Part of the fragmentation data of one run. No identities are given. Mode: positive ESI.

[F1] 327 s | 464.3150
|Mass|I(rel)|
|-----|-----|
|100.1130|37.3|
|114.0911|100.0|
|115.0979|31.6|
|155.1354|98.3|
|207.0696|37.5|
|210.1490|34.2|
|213.1976|34.6|
|268.2119|40.8|
|324.7538|60.6|
|333.2715|34.6|

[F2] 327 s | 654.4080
|Mass|I(rel)|
|-----|-----|
|111.0454|31.1|
|511.4012|33.9|
|523.4106|50.8|
|567.9741|55.1|
|597.3993|33.6|
|597.4183|33.0|
|631.9141|79.2|
|636.4805|55.1|
|637.4573|100.0|
|637.4802|31.8|

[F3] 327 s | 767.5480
|Mass|I(rel)|
|-----|-----|
|500.6870|100.0|
|523.3790|34.7|
|557.6395|69.4|
|707.5106|36.3|
|723.2003|40.5|
|728.5226|66.9|
|738.8829|71.9|
|746.9965|66.9|
|749.5465|54.6|
|750.5535|51.2|

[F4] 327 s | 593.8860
|Mass|I(rel)|
|-----|-----|
|408.2861|45.1|
|464.8296|62.0|
|465.3165|40.1|
|465.3367|40.7|
|479.1703|38.9|
|521.3593|64.9|
|521.3817|100.0|
|521.8551|40.8|
|521.8788|69.3|
|585.4058|58.2|

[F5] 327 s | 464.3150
|Mass|I(rel)|
|-----|-----|
|114.0895|59.3|
|179.1276|23.8|
|210.1501|22.0|
|213.1970|22.1|
|268.2108|45.9|
|276.7332|25.9|
|333.2665|30.9|
|340.2583|19.6|
|439.3686|27.5|
|464.3189|100.0|

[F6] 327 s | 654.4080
|Mass|I(rel)|
|-----|-----|
|133.0910|71.0|
|208.0798|58.8|
|430.2314|65.7|
|449.1780|53.4|
|510.4024|66.4|
|518.1775|65.7|
|616.4299|53.4|
|626.3157|56.5|
|636.4754|75.6|
|637.4857|100.0|

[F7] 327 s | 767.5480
|Mass|I(rel)|
|-----|-----|
|226.1953|50.0|
|615.7339|70.3|
|654.1183|70.3|
|665.2767|46.0|
|677.6965|44.6|
|684.2963|90.6|
|699.0004|100.0|
|710.5070|44.6|
|749.5626|69.0|
|755.8113|50.0|

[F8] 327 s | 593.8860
|Mass|I(rel)|
|-----|-----|
|114.0994|29.8|
|313.1777|23.5|
|352.2455|23.9|
|408.2921|39.3|
|464.8257|100.0|
|465.3311|43.0|
|471.8199|29.5|
|521.3654|91.2|
|521.8652|22.1|
|584.9003|23.5|

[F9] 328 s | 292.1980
|Mass|I(rel)|
|-----|-----|
|107.0813|2.2|
|120.0830|4.1|
|131.0914|2.7|
|163.1407|2.5|
|164.1512|2.3|
|176.1440|3.0|
|246.2242|21.1|
|274.2172|100.0|
|275.2160|10.6|
|275.2305|6.9|

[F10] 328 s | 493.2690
|Mass|I(rel)|
|-----|-----|
|114.0911|68.6|
|178.0962|52.9|
|187.0153|66.7|
|207.0686|61.8|
|265.1083|55.3|
|273.0902|63.7|
|305.6756|100.0|
|421.3275|52.9|
|443.2215|53.9|
|474.2715|79.4|

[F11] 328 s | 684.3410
|Mass|I(rel)|
|-----|-----|
|125.1311|40.2|
|336.2443|55.9|
|369.7148|54.9|
|446.0694|44.1|
|598.7474|45.1|
|620.4448|52.9|
|624.4259|50.0|
|646.8404|60.8|
|647.8926|41.2|
|651.2936|100.0|

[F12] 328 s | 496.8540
|Mass|I(rel)|
|-----|-----|
|100.0777|34.7|
|114.0930|100.0|
|210.1482|30.6|
|322.2569|34.0|
|323.2372|34.7|
|324.7639|68.2|
|359.7770|28.3|
|405.3158|27.5|
|413.3697|33.6|
|414.1467|32.4|

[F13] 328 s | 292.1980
|Mass|I(rel)|
|-----|-----|
|120.0791|3.9|
|120.0854|2.8|
|163.1420|5.3|
|246.2220|11.1|
|246.2392|2.3|
|247.2297|2.1|
|274.2182|100.0|
|275.2234|15.0|

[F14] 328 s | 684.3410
|Mass|I(rel)|
|-----|-----|
|214.0933|82.2|
|451.1125|100.0|
|504.2283|48.8|
|548.1904|77.4|
|622.3913|65.5|
|639.1497|57.2|
|642.2231|76.2|
|646.6335|77.4|
|667.1938|54.8|
|676.4743|56.0|

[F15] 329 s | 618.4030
|Mass|I(rel)|
|-----|-----|
|99.0770|42.8|
|117.0765|58.2|
|265.0996|55.1|
|355.2385|40.8|
|404.2564|42.8|
|557.4149|49.0|
|573.3708|65.3|
|575.4080|100.0|
|600.3619|49.0|
|611.3067|41.8|

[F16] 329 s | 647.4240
|Mass|I(rel)|
|-----|-----|
|275.1922|4.8|
|451.9895|6.0|
|458.7609|5.9|
|468.1927|5.0|
|474.1546|13.7|
|500.9294|6.6|
|625.4387|5.4|
|628.8355|7.4|
|630.9450|5.8|
|647.4270|100.0|

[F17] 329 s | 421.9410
|Mass|I(rel)|
|-----|-----|
|83.0558|68.2|
|100.1123|86.4|
|129.0592|87.5|
|129.1220|100.0|
|149.0234|62.5|
|189.0557|92.1|
|197.1792|95.5|
|333.2705|78.7|
|341.7849|71.6|
|365.1904|69.8|

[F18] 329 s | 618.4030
|Mass|I(rel)|
|-----|-----|
|138.1353|100.0|
|385.1309|95.5|
|389.1613|65.2|
|431.1171|72.8|
|452.8001|74.3|
|461.2559|66.7|
|474.3425|71.2|
|475.8314|90.9|
|543.6263|94.0|
|609.9510|95.5|

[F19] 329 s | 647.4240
|Mass|I(rel)|
|-----|-----|
|115.0476|59.7|
|182.1618|59.7|
|321.1630|100.0|
|391.1823|54.2|
|465.0298|58.4|
|468.1371|65.3|
|489.1036|94.5|
|559.2538|63.9|
|560.1820|57.0|
|567.9318|54.2|

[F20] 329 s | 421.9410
|Mass|I(rel)|
|-----|-----|
|114.0999|53.5|
|118.0508|52.5|
|148.1237|59.6|
|149.0237|100.0|
|245.1982|67.2|
|266.1123|69.7|
|267.7298|69.7|
|329.1607|48.5|
|337.1602|77.8|
|405.1764|58.6|

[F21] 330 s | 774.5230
|Mass|I(rel)|
|-----|-----|
|493.2129|2.9|
|527.2198|0.7|
|540.4169|0.7|
|568.8935|0.8|
|634.3452|0.7|
|645.1142|1.0|
|710.3345|1.3|
|711.0258|1.9|
|718.9754|1.3|
|774.5280|100.0|

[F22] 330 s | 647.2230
|Mass|I(rel)|
|-----|-----|
|149.0256|45.7|
|171.0792|37.1|
|217.1036|54.3|
|366.1498|43.8|
|485.5904|68.6|
|501.2776|42.9|
|511.5884|56.2|
|611.8103|40.0|
|638.4419|100.0|
|639.4435|40.9|

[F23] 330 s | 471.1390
|Mass|I(rel)|
|-----|-----|
|89.0611|45.8|
|114.0998|61.4|
|133.0951|72.9|
|228.1713|44.8|
|235.0997|58.3|
|321.2283|54.1|
|349.1816|90.6|
|405.7801|62.5|
|409.2305|47.9|
|413.2239|100.0|

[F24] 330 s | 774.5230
|Mass|I(rel)|
|-----|-----|
|151.0471|0.6|
|365.3855|0.6|
|397.2866|0.7|
|527.3145|1.0|
|542.9420|0.6|
|581.7469|0.6|
|624.2965|0.5|
|625.2747|0.8|
|638.0291|0.7|
|774.5319|100.0|

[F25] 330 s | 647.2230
|Mass|I(rel)|
|-----|-----|
|271.0614|16.6|
|411.2961|31.0|
|426.6866|21.1|
|531.2524|16.2|
|548.0308|19.3|
|602.2807|23.8|
|625.9954|16.6|
|629.2278|15.9|
|638.2870|26.4|
|647.2150|100.0|

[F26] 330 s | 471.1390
|Mass|I(rel)|
|-----|-----|
|117.0894|58.9|
|209.0850|45.2|
|227.0642|69.4|
|277.0749|77.9|
|309.1712|58.9|
|344.2659|52.6|
|348.7923|68.4|
|393.2089|65.2|
|417.2215|100.0|
|428.6881|67.3|

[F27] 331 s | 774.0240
|Mass|I(rel)|
|-----|-----|
|522.3375|0.8|
|582.2865|0.7|
|588.9718|0.6|
|711.1619|0.5|
|724.2362|0.5|
|754.0132|0.8|
|757.6764|0.5|
|774.0302|100.0|

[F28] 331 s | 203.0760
|Mass|I(rel)|
|-----|-----|
|115.0515|6.5|
|128.0702|3.0|
|145.0605|15.4|
|145.0676|32.1|
|159.0812|17.2|
|160.0881|100.0|
|161.0896|5.0|
|161.0972|4.8|
|188.0799|9.5|
|188.0900|9.0|

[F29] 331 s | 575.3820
|Mass|I(rel)|
|-----|-----|
|133.0847|46.2|
|293.2005|27.2|
|331.0816|100.0|
|342.0428|38.7|
|342.9148|49.7|
|382.7622|28.3|
|439.1291|26.0|
|467.3185|31.8|
|470.2056|41.0|
|549.6758|31.2|

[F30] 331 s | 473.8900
|Mass|I(rel)|
|-----|-----|
|99.0111|9.9|
|157.0428|10.9|
|157.0481|23.0|
|157.0574|26.7|
|205.1318|10.5|
|207.0707|100.0|
|265.1105|35.5|
|326.2088|9.0|
|442.2397|9.2|
|470.3588|15.7|

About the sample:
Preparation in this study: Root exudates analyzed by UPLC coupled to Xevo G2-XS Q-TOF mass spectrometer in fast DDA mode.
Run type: pooled QC
Study: CoverCrop RootExudates LCMS/MS DDA
Keywords: cover crops
Accession: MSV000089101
